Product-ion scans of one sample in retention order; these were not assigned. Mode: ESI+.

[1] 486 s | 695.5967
287.1680   12%
293.1856   7%
406.3605   8%
423.3611   100%
424.3657   19%
447.2899   7%
569.4373   8%
599.5122   8%
677.5893   8%
693.4438   12%

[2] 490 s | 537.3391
195.1440   29%
208.2022   20%
235.1216   27%
362.9796   19%
397.3864   21%
417.2931   100%
418.3041   37%
477.3175   79%
534.3312   19%
537.3389   45%

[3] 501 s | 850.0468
184.0726   7%
808.0012   100%
808.9966   13%

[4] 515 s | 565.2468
309.2773   14%
492.2145   17%
503.2409   49%
504.2571   23%
505.2545   16%
521.2599   38%
522.2637   19%
537.2502   27%
563.3926   16%
565.2471   100%

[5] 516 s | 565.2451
358.2144   10%
419.2404   10%
424.2341   9%
477.2629   12%
493.2581   20%
503.2456   45%
504.2549   12%
521.2505   34%
537.2594   16%
565.2437   100%

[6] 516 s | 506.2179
180.0939   7%
191.1435   100%
197.1280   10%
260.0248   7%
300.0645   6%
316.0760   6%
339.2292   10%
356.1195   6%
376.0038   5%
450.1524   11%

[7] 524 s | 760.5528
184.0740   100%
185.0729   15%
239.2336   9%
272.2530   8%
350.2697   10%
575.5038   96%
576.5027   33%
577.5233   10%
597.4830   19%
598.4958   14%

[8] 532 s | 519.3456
184.8859   4%
427.3528   6%
459.3218   100%
460.3249   23%
461.3300   5%
519.3426   76%

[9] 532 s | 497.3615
190.1641   6%
437.3406   100%
438.3475   25%
439.3481   8%

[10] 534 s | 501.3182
230.1137   8%
231.0545   5%
247.1284   6%
257.1832   8%
294.2062   6%
363.1329   8%
408.3641   5%
498.3786   5%
498.5013   11%
501.3169   100%

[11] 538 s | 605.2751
177.0530   3%
296.2079   2%
488.2504   2%
543.3661   2%
545.2488   11%
546.2574   7%
547.2675   3%
573.2319   2%
603.4608   2%
605.2778   100%

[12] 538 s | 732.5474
184.0715   7%
261.2202   6%
280.2648   6%
317.2440   11%
573.4875   77%
574.4887   26%
575.4964   8%
591.5349   100%
592.5355   33%
593.5404   6%

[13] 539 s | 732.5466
184.0746   7%
237.2266   7%
313.2718   7%
317.2492   12%
573.4882   62%
574.4939   33%
575.4983   9%
591.5338   100%
592.5353   42%
593.5422   10%

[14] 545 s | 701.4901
184.0723   21%
271.2510   9%
365.2336   12%
425.3706   14%
563.5100   9%
600.5132   17%
699.4785   100%
699.5737   10%
699.9710   27%
701.4953   96%

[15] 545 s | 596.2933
191.1720   4%
229.1454   4%
281.1392   4%
345.2802   4%
445.3109   4%
497.2728   7%
516.2420   4%
593.3996   7%
594.6071   4%
596.2931   100%

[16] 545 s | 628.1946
223.0635   18%
225.0432   25%
266.1376   17%
285.0071   33%
299.0627   49%
341.0175   21%
355.0691   100%
356.0692   33%
357.0695   19%
359.0274   32%

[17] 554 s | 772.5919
184.0726   100%
257.2292   19%
274.2502   23%
275.2365   53%
282.2774   19%
292.2651   45%
300.2899   63%
556.5107   20%
574.5157   40%
575.5153   21%

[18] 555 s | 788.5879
184.0727   100%
185.0777   16%
257.2235   17%
274.2535   14%
290.2447   19%
300.2891   18%
308.2562   11%
464.3694   14%
556.5103   8%
572.4950   8%

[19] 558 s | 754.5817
184.0731   66%
245.2263   53%
257.2267   53%
274.2525   100%
275.2379   53%
292.2643   34%
364.3636   21%
413.2613   18%
556.5050   39%
574.5211   17%

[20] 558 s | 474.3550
182.0442   6%
197.0791   6%
215.0691   6%
228.1178   5%
321.2215   6%
362.2304   44%
363.2324   5%
472.3311   5%
472.4879   5%
474.3545   100%

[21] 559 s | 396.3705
185.1289   26%
187.1474   27%
189.1632   32%
199.1506   31%
200.1537   38%
213.1639   100%
227.1777   48%
255.2137   28%
275.2689   26%
329.3192   48%

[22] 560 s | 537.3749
225.1097   18%
270.3138   13%
281.1357   22%
282.2810   22%
284.2959   13%
399.7834   12%
531.2690   13%
534.5602   28%
535.5652   18%
537.3787   100%

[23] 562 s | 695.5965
423.3625   100%
424.3627   45%
575.5107   13%
599.4957   20%
600.5056   14%
677.5888   10%
692.5781   10%
693.4680   13%
693.5670   11%
695.6006   31%

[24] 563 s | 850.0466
278.2489   4%
575.4985   4%
576.5099   5%
808.0001   100%
809.0062   21%

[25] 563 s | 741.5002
184.0730   8%
203.1825   6%
439.2234   6%
575.5025   21%
576.5046   13%
599.4920   8%
601.5181   47%
602.5206   34%
603.5375   10%
741.4979   100%

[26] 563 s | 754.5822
184.0738   100%
245.2247   18%
257.2264   41%
274.2533   81%
275.2518   35%
292.2625   34%
300.2910   24%
591.5328   22%
613.5175   30%
711.9535   21%

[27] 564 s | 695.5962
263.2344   7%
423.3631   100%
424.3653   29%
425.3668   11%
599.4949   17%
600.5023   8%
692.5745   16%
693.4771   9%
693.5291   7%
695.6000   30%

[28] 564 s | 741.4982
575.5041   24%
576.5092   13%
597.4894   10%
598.4856   9%
599.4995   12%
600.5048   8%
601.5190   50%
602.5215   19%
685.4741   9%
741.4974   100%

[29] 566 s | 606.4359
235.1316   68%
258.1534   86%
259.1539   34%
276.1610   80%
277.1655   52%
294.1713   34%
322.1656   87%
336.1808   62%
364.1716   53%
434.2914   100%

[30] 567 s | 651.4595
211.1411   4%
235.0432   5%
297.1073   4%
299.1929   4%
317.2097   11%
494.3366   6%
538.3377   6%
648.4120   11%
649.4334   7%
651.4612   100%

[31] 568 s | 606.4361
189.1251   47%
217.1205   54%
258.1520   88%
276.1573   100%
322.1695   48%
336.1799   74%
353.1860   43%
434.2934   77%
505.3900   36%
606.4389   37%

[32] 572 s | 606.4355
276.1574   41%
277.1594   7%
304.1500   29%
322.1657   100%
323.1678   25%
388.2823   12%
434.2878   25%
435.2975   11%
546.4143   8%
606.4352   46%

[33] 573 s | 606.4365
258.1479   5%
276.1602   33%
277.1616   6%
304.1535   19%
322.1641   100%
323.1716   22%
434.2912   20%
435.2929   6%
546.4107   9%
606.4346   14%

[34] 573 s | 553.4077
241.1388   11%
262.2472   11%
282.2866   16%
298.1513   12%
467.9130   10%
523.3955   10%
545.9733   12%
550.6364   11%
551.6257   18%
553.4086   100%

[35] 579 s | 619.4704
177.0851   10%
211.0947   62%
237.1461   10%
265.1776   17%
309.1969   11%
317.2132   13%
343.2252   9%
391.2638   11%
540.0211   10%
619.4688   100%

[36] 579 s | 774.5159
184.0728   82%
334.1686   10%
352.1736   8%
575.5100   14%
576.5089   8%
693.9980   17%
714.4918   18%
719.5197   14%
772.4998   13%
774.5115   100%

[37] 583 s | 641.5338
181.1571   90%
191.1783   30%
209.1892   38%
210.2003   25%
361.3090   100%
379.3191   57%
380.3287   30%
389.3442   52%
390.3437   29%
407.3501   41%

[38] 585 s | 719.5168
327.0786   34%
453.2176   46%
467.2360   26%
575.5049   100%
576.5031   45%
577.5198   31%
579.3578   46%
593.3763   66%
717.5764   20%
719.5150   94%

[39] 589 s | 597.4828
190.1214   9%
192.1379   17%
218.1170   11%
236.1262   10%
264.1223   100%
265.1222   7%
282.1336   7%
283.1380   7%
413.4196   5%
423.3623   10%

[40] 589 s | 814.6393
184.0742   41%
227.1520   14%
296.2599   16%
424.3658   13%
447.2870   14%
634.5774   100%
635.5792   28%
636.5833   14%
652.5897   19%
653.5867   15%

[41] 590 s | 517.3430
251.0455   52%
252.0495   7%
307.1107   100%
308.1133   23%
309.1010   5%
363.1723   76%
364.1710   12%
419.2315   10%
515.3725   5%

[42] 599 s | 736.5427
453.2164   22%
579.3578   30%
592.5294   16%
593.3738   38%
594.3757   21%
719.5163   100%
720.5194   55%
721.5355   10%
734.5416   11%
734.6091   12%

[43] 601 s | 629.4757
221.1172   28%
277.2147   27%
286.0289   13%
297.2775   14%
317.2069   44%
337.2752   14%
374.2378   15%
398.2948   16%
627.4952   19%
629.4732   100%

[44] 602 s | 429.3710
177.0906   22%
191.1066   58%
201.1288   40%
203.1080   22%
204.1158   23%
205.1230   100%
219.1430   30%
220.1429   23%
233.1497   36%
275.1990   28%

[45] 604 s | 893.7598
191.1036   6%
309.2770   7%
388.1767   7%
406.1847   17%
429.3748   100%
430.3714   34%
706.4999   6%
723.6324   5%
833.6334   5%
891.5967   6%

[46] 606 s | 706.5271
324.1447   5%
423.3619   100%
424.3674   45%
436.2639   8%
453.3378   10%
482.2725   5%
594.3979   27%
595.3998   9%
685.6398   7%
706.5328   35%

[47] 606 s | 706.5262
352.1370   5%
421.3443   5%
423.3609   100%
424.3651   43%
435.3265   6%
453.3334   12%
482.2726   10%
594.3943   18%
704.5063   5%
706.5233   40%

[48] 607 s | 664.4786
278.1382   19%
347.2762   12%
423.3744   11%
552.3514   37%
553.3502   25%
554.3595   15%
563.5040   12%
661.5001   17%
662.4952   37%
664.4844   100%

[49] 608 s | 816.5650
281.1054   8%
283.1162   26%
293.1722   7%
331.1609   6%
362.1581   10%
382.1697   7%
757.5374   8%
814.5367   23%
815.0294   20%
816.5604   100%

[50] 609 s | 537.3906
282.2803   19%
296.2859   4%
299.3029   6%
500.3790   8%
505.3682   100%
505.5348   6%
506.3688   33%
507.3776   10%
534.5639   8%
537.3886   12%

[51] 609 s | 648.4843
190.1231   34%
245.1190   44%
276.1622   41%
286.1431   100%
304.1611   43%
322.1676   31%
360.2112   50%
378.2289   92%
406.2225   36%
490.3567   40%

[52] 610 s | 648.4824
190.1245   43%
245.1151   24%
286.1436   100%
304.1561   30%
360.2173   31%
378.2281   99%
379.2290   24%
406.2252   45%
407.2275   48%
462.2811   27%

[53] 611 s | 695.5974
189.1629   25%
219.1724   31%
257.2253   19%
405.3546   27%
423.3653   100%
424.3658   46%
425.3695   26%
599.4998   26%
693.5792   22%
695.5992   79%

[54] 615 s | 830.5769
297.1331   6%
334.1667   15%
423.3609   5%
650.5643   8%
651.5718   5%
705.5043   10%
770.5529   5%
827.6527   5%
828.5621   14%
830.5735   100%

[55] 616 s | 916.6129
261.2167   4%
309.2803   4%
360.1806   4%
378.1883   8%
379.1942   6%
789.9928   6%
856.5865   6%
857.5985   6%
914.6251   4%
916.6116   100%

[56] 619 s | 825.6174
260.1606   8%
288.1563   22%
306.1709   30%
316.1563   21%
334.1658   100%
335.1683   24%
350.1605   8%
352.1752   65%
353.1777   19%
480.3300   10%

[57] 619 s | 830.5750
334.1659   11%
335.1676   4%
352.1754   9%
353.1733   3%
705.5018   5%
719.5070   3%
770.5540   14%
771.5534   6%
828.5624   6%
830.5762   100%

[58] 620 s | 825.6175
260.1639   9%
288.1609   10%
306.1692   24%
316.1560   20%
332.1510   15%
334.1645   100%
335.1663   17%
352.1743   74%
353.1807   12%
770.5560   8%

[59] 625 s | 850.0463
355.0772   6%
502.3266   5%
576.4993   4%
594.3873   7%
705.4993   11%
719.5201   6%
720.5117   6%
807.9982   100%
809.0062   24%
847.6199   7%

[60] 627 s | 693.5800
203.1836   22%
217.2012   19%
405.3591   48%
423.3639   83%
424.3618   34%
437.3316   24%
575.5043   100%
576.5052   40%
691.5544   44%
693.5898   36%

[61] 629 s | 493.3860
212.2708   9%
223.1223   7%
227.8923   6%
269.1403   25%
311.2382   7%
381.2618   100%
382.2694   24%
403.8082   8%
423.9393   7%
493.3844   70%

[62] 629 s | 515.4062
483.3786   87%
484.3842   47%
485.3803   11%
515.4067   100%

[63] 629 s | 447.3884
171.1092   24%
185.1341   33%
201.1545   24%
213.1618   25%
225.1607   33%
247.2474   28%
253.1933   35%
271.2127   24%
393.3493   100%
411.3580   60%

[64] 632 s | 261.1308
184.1023   7%
204.1366   6%
248.9034   11%
261.1286   100%

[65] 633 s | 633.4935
225.1098   28%
226.1096   7%
231.1284   5%
321.2414   8%
376.3155   7%
377.2709   5%
585.5735   5%
631.4523   5%
631.4823   8%
633.4893   100%

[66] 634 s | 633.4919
225.1095   41%
226.1063   8%
253.0489   5%
262.0896   5%
267.2122   8%
364.3557   8%
376.3211   6%
618.5175   8%
631.4951   26%
633.4898   100%

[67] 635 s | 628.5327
183.1394   25%
203.1246   27%
239.2330   28%
251.2362   30%
271.2390   32%
285.0116   22%
313.2767   63%
337.2736   31%
409.3823   100%
626.5231   26%

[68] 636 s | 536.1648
227.0283   11%
281.0478   26%
282.0520   12%
282.2776   33%
284.0309   11%
299.0626   100%
300.0583   24%
344.9688   21%
345.9759   13%
415.0335   33%

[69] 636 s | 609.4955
214.1843   12%
307.0986   12%
327.0962   20%
339.2869   13%
353.2832   28%
383.1307   14%
439.2080   82%
495.2685   100%
496.2701   19%
552.3204   13%

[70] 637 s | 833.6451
184.0720   5%
269.2280   3%
309.2746   4%
380.3218   4%
705.4998   10%
808.0163   5%
829.5891   3%
831.6035   6%
831.8524   3%
833.6453   100%

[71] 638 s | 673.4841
177.0881   76%
193.1205   68%
265.1794   64%
337.2335   100%
338.2341   27%
497.3746   29%
575.4965   68%
576.5012   20%
633.4810   24%
670.5082   16%

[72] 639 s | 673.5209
177.0891   86%
193.1201   56%
265.1762   30%
337.2372   100%
338.2408   19%
425.3191   15%
497.3810   15%
575.5089   39%
576.5077   21%
633.4837   18%

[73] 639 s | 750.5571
423.3537   12%
593.3722   27%
594.3765   28%
715.5699   13%
733.5358   100%
734.5297   49%
735.5392   24%
747.5773   37%
748.5488   20%
748.5988   33%

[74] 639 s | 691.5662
255.2147   8%
307.0977   7%
405.3513   13%
423.3617   100%
424.3661   9%
575.5037   79%
576.5076   22%
597.4765   9%
689.5158   10%
689.6497   7%

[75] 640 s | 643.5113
176.9729   7%
177.0896   72%
193.1194   100%
194.1202   7%
265.1840   14%
337.2312   66%
338.2419   20%
353.2626   12%
497.3792   27%
498.3764   8%

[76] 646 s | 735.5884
279.1339   15%
391.2602   100%
392.2625   18%
521.3963   50%
522.4049   21%
593.3766   13%
594.3759   14%
608.3817   18%
651.5228   21%
733.5342   32%

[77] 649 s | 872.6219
362.1613   3%
380.1654   5%
810.5989   4%
812.5946   5%
813.6031   4%
868.6321   3%
869.6492   7%
870.6020   7%
870.6561   5%
872.6210   100%

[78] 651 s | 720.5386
295.2209   9%
423.3643   35%
424.3678   13%
496.2887   13%
608.4146   58%
609.4180   20%
610.4226   12%
717.5842   15%
718.5730   15%
720.5364   100%

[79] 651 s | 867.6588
298.1441   7%
316.1520   10%
323.1110   13%
344.1518   13%
360.1487   15%
362.1608   100%
363.1638   21%
380.1694   52%
381.1763   10%
436.2304   18%

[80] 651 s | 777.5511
184.0706   25%
299.0609   11%
693.9916   19%
717.5284   10%
721.4844   10%
773.5994   10%
774.6337   11%
775.5287   29%
775.6169   21%
777.5486   100%

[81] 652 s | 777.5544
184.0728   21%
267.0865   17%
576.5086   10%
597.4821   13%
637.5131   13%
693.9955   11%
721.4811   15%
775.5336   58%
775.6185   34%
777.5460   100%

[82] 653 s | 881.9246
237.2560   37%
405.4493   30%
421.4432   71%
423.4543   57%
533.2526   34%
593.2802   100%
594.2708   51%
607.2461   75%
867.5298   53%
878.6063   36%

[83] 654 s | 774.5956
220.1771   16%
267.0870   24%
293.1920   19%
511.3540   94%
512.3626   54%
555.3960   20%
694.0040   16%
771.5762   17%
771.6304   15%
774.6042   100%

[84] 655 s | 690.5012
393.2320   51%
393.3606   39%
405.3494   48%
453.3334   41%
532.4033   47%
575.4825   55%
576.5042   70%
577.3631   100%
577.5220   33%
590.5177   39%

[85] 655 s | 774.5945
184.0729   32%
195.0075   32%
267.0855   37%
351.2515   26%
355.0742   25%
391.2840   31%
511.3558   61%
512.3568   26%
772.5737   57%
774.6015   100%

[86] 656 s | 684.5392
177.0546   7%
221.0452   44%
239.0547   100%
251.1279   10%
283.2468   9%
285.1310   7%
295.1185   15%
425.3320   10%
597.9499   8%
665.6096   8%

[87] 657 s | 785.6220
184.0741   100%
226.0916   13%
246.1468   22%
279.0787   12%
336.1470   22%
599.4975   13%
672.4341   12%
674.4678   18%
675.4531   14%
723.4921   19%

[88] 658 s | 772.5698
184.0736   10%
234.1122   9%
285.0913   9%
294.1295   12%
321.2060   12%
335.2198   15%
363.2146   11%
391.2808   14%
519.3622   9%
772.5730   100%

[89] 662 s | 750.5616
593.3747   76%
594.3815   57%
607.3994   48%
608.3881   38%
733.5291   100%
734.5373   47%
746.6324   30%
747.5766   46%
747.5944   48%
748.6091   54%

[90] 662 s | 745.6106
257.0646   9%
289.2192   19%
307.1844   9%
321.2370   26%
323.2579   17%
335.2159   10%
361.3173   9%
733.5394   15%
743.5998   44%
745.6002   100%

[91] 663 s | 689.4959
197.0760   4%
223.0620   6%
241.0688   20%
465.2489   6%
575.5012   4%
576.5076   4%
577.3715   26%
578.3674   7%
579.3768   7%
689.4960   100%

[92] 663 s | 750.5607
467.2365   20%
593.3760   51%
594.3777   32%
732.5260   19%
733.5306   100%
734.5284   61%
746.5590   19%
747.5744   32%
748.5574   31%
748.6059   41%

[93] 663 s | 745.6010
263.2361   11%
313.2753   12%
321.2433   15%
323.2567   12%
455.3266   21%
715.5533   13%
733.5596   17%
741.5686   16%
743.5913   74%
745.5972   100%

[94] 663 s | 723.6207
241.1948   10%
317.2127   10%
339.2705   9%
423.3632   100%
424.3595   24%
435.3230   12%
705.5037   13%
705.6216   14%
720.5468   12%
721.6196   12%

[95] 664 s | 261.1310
174.0720   12%
184.0896   17%
187.0869   13%
200.1153   5%
261.1320   100%

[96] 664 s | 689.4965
203.1707   3%
223.0599   3%
239.0541   4%
437.3466   5%
575.5067   9%
577.3767   18%
578.3710   3%
579.3868   8%
687.6552   5%
689.4948   100%

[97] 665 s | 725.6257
209.1930   93%
219.2151   31%
339.2690   74%
423.3585   100%
424.3636   41%
435.3252   39%
435.3849   51%
463.4176   32%
464.4191   40%
705.6252   31%

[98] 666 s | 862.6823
333.1402   10%
373.2066   12%
417.2030   12%
706.5172   10%
719.5115   40%
720.5206   29%
721.5183   13%
845.6553   29%
846.6642   14%
862.6824   100%

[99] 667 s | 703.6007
279.1913   44%
279.2273   69%
299.0587   55%
407.3660   79%
411.3212   68%
434.2816   45%
501.3875   39%
561.4911   96%
639.5064   77%
701.5441   100%

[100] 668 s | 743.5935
293.2063   14%
319.2235   15%
321.2302   11%
333.2046   10%
411.3278   23%
435.3888   15%
599.5073   13%
740.4944   11%
741.5815   32%
743.5945   100%

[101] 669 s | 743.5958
263.2450   12%
319.2280   26%
321.2385   32%
333.2089   15%
436.2977   12%
599.4959   18%
600.5096   25%
741.5038   24%
741.5779   41%
743.5897   100%

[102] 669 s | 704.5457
276.1571   45%
286.1466   79%
287.1458   40%
304.1546   76%
322.1634   98%
350.1579   100%
434.2840   71%
462.2840   41%
592.4174   49%
704.5440   48%

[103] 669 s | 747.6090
187.1218   6%
255.1425   7%
321.2383   19%
408.3738   6%
717.5766   6%
733.5245   10%
743.5828   7%
744.5977   17%
745.6102   52%
747.6028   100%

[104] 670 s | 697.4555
390.1689   22%
410.3876   21%
575.5057   95%
597.4788   100%
598.4796   42%
599.4920   39%
639.4903   35%
640.4945   30%
695.4818   27%
695.6082   30%

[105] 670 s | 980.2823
221.0822   32%
225.0422   71%
239.0971   58%
299.0609   100%
355.0682   75%
356.0703   36%
357.0681   31%
359.0259   52%
429.0934   53%
503.1068   37%

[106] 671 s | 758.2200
184.0724   58%
221.0843   14%
239.0942   27%
281.0486   28%
299.0617   100%
341.0171   30%
355.0698   34%
359.0265   59%
415.0379   36%
429.0872   23%

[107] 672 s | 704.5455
190.1234   41%
286.1418   78%
304.1530   81%
322.1649   70%
350.1609   100%
434.2880   64%
462.2834   69%
463.2874   37%
639.5022   31%
704.5470   46%

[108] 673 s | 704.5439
286.1445   71%
304.1532   58%
322.1642   100%
350.1623   77%
351.1623   28%
434.2871   62%
462.2811   58%
463.2902   32%
592.4200   31%
704.5469   35%

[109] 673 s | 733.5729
206.1957   6%
229.1929   7%
263.2375   7%
410.3810   6%
415.3591   7%
453.2173   9%
459.3238   18%
591.5237   13%
731.5845   20%
733.5681   100%

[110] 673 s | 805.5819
189.0770   13%
284.2668   11%
723.5206   10%
745.6146   14%
746.6148   24%
802.6299   11%
803.5767   22%
803.6406   19%
803.7536   12%
805.5919   100%

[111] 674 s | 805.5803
283.2557   32%
293.0166   32%
504.3226   35%
620.4895   36%
743.6290   33%
745.6293   40%
781.4576   32%
802.7126   36%
803.5676   100%
803.6066   93%

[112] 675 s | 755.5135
184.0723   94%
221.0812   14%
281.0473   14%
299.0604   12%
355.0670   29%
359.0390   11%
415.0410   23%
430.0883   11%
753.6094   15%
755.5131   100%

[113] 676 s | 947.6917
177.0701   19%
231.2220   20%
264.1191   18%
353.3035   19%
403.1416   18%
599.4792   26%
819.5696   46%
929.6917   32%
944.6529   17%
947.6966   100%

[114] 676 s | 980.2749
239.0935   64%
281.0510   39%
299.0616   100%
300.0591   39%
341.0207   55%
355.0699   73%
359.0249   37%
415.0349   52%
429.0893   59%
430.0883   58%

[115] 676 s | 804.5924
367.2417   62%
400.2078   50%
410.3753   50%
421.3914   59%
621.4868   88%
623.4901   63%
743.5709   68%
744.5849   56%
747.5873   71%
773.6113   100%

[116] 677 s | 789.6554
497.3186   11%
719.5591   18%
719.6053   14%
720.5984   11%
733.5230   19%
770.5652   11%
787.5928   17%
787.6161   17%
787.6711   13%
789.6603   100%

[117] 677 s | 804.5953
175.1135   17%
591.4512   15%
600.5837   16%
623.4926   16%
743.5914   15%
745.4736   32%
773.5897   20%
801.5922   16%
801.6816   20%
804.5931   100%

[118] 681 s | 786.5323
184.0747   10%
495.2676   36%
496.2719   14%
551.3276   100%
552.3335   46%
607.3901   65%
608.3890   30%
609.3973   13%
663.4501   32%
664.4626   17%

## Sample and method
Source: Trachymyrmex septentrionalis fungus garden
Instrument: maXis
This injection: material: fungus garden; method: C18 reversed phase, ESI, maXis Q-TOF; extract: dichloromethane/methanol
Data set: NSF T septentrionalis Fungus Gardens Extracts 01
